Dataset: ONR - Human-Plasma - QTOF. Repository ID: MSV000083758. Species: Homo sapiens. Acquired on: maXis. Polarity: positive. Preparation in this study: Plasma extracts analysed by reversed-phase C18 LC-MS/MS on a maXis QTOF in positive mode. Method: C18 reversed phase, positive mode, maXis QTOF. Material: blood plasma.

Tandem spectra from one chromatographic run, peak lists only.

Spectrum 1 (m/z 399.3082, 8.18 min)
80.947:52 311.295:120 312.300:80 343.222:62 399.308:999

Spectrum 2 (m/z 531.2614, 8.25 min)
181.082:20 361.231:53 375.173:16 431.238:19 531.261:999

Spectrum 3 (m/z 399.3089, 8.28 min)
311.295:930 312.297:326 399.308:999

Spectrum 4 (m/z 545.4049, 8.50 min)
128.952:53 298.350:56 313.300:50 371.255:83 545.400:999

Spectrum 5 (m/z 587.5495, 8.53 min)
200.953:54 587.546:999

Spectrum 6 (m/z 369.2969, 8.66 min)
368.425:185 369.296:999 369.424:126

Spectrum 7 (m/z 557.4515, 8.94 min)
301.212:999 302.216:174

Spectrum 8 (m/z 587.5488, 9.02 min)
200.953:52 587.548:999

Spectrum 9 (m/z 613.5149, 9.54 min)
329.243:999 330.247:203 355.069:32

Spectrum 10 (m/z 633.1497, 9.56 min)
184.890:22 223.062:29 224.061:22 283.049:21 285.012:17 343.020:18 355.069:33 356.067:38 357.067:50 633.150:999

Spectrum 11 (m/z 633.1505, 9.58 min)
73.046:23 164.928:24 184.889:39 223.068:30 224.066:36 225.048:23 239.093:24 357.069:47 631.493:24 633.150:999

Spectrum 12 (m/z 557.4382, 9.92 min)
184.890:151 269.130:53 281.293:80 283.278:61 285.818:65 311.147:58 346.789:85 557.438:999

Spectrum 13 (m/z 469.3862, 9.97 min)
184.887:101 466.528:94 467.541:88 469.385:999

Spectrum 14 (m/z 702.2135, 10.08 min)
223.064:444 285.011:296 299.062:330 341.016:192 355.070:999 356.070:242 357.071:335 359.029:258 360.032:195 429.085:236

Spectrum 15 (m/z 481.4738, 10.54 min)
198.184:116 225.234:119 226.217:958 243.243:124 254.249:81 281.296:197 282.280:999 283.284:137 299.308:210 310.309:206

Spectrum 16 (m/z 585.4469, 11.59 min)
123.041:60 137.057:87 183.062:41 197.080:82 225.074:39 261.144:39 267.118:71 529.381:63 583.280:111 585.450:999

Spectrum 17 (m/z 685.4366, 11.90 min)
685.436:999

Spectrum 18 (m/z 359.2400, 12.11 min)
191.030:78 359.239:999

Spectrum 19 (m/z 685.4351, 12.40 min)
90.977:46 123.039:58 197.079:38 209.075:42 216.922:46 226.950:89 313.161:42 329.156:44 683.430:88 685.437:999

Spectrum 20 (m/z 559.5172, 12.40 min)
123.044:53 132.987:60 158.965:54 183.060:63 184.889:33 190.904:36 193.081:41 216.926:35 557.421:49 559.518:999

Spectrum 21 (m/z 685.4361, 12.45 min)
123.042:100 137.056:97 216.925:49 217.101:39 226.949:45 295.153:37 341.151:49 381.177:40 683.425:38 685.438:999

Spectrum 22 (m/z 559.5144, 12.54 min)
123.041:68 181.083:34 195.099:39 218.922:49 226.951:43 295.121:34 557.357:34 557.400:39 557.447:42 559.516:999

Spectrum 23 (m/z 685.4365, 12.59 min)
123.040:84 158.963:57 197.075:61 226.949:48 237.119:56 251.124:52 311.152:51 683.433:86 683.623:102 685.436:999

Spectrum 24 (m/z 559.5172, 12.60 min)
123.041:78 132.985:68 158.964:85 181.083:93 195.103:70 197.081:61 209.080:70 226.955:62 557.453:78 559.520:999

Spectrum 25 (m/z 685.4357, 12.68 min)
158.964:47 181.084:55 195.099:55 197.077:52 251.127:54 269.140:55 311.140:49 371.170:50 683.451:58 685.435:999

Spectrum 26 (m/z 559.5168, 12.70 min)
123.042:73 179.109:47 181.083:80 197.077:65 211.094:45 216.922:46 218.921:53 351.174:46 357.147:48 559.517:999

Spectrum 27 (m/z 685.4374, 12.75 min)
123.042:64 158.963:56 177.089:62 223.093:50 226.952:127 237.115:50 279.153:45 323.146:50 683.438:60 685.436:999

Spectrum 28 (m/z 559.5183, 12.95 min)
80.946:89 123.041:72 132.986:73 158.960:65 175.037:54 209.075:81 237.108:97 557.393:67 557.489:69 559.514:999

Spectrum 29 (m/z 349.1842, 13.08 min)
80.951:28 82.945:40 175.033:37 179.069:37 293.134:39 347.174:113 349.185:999
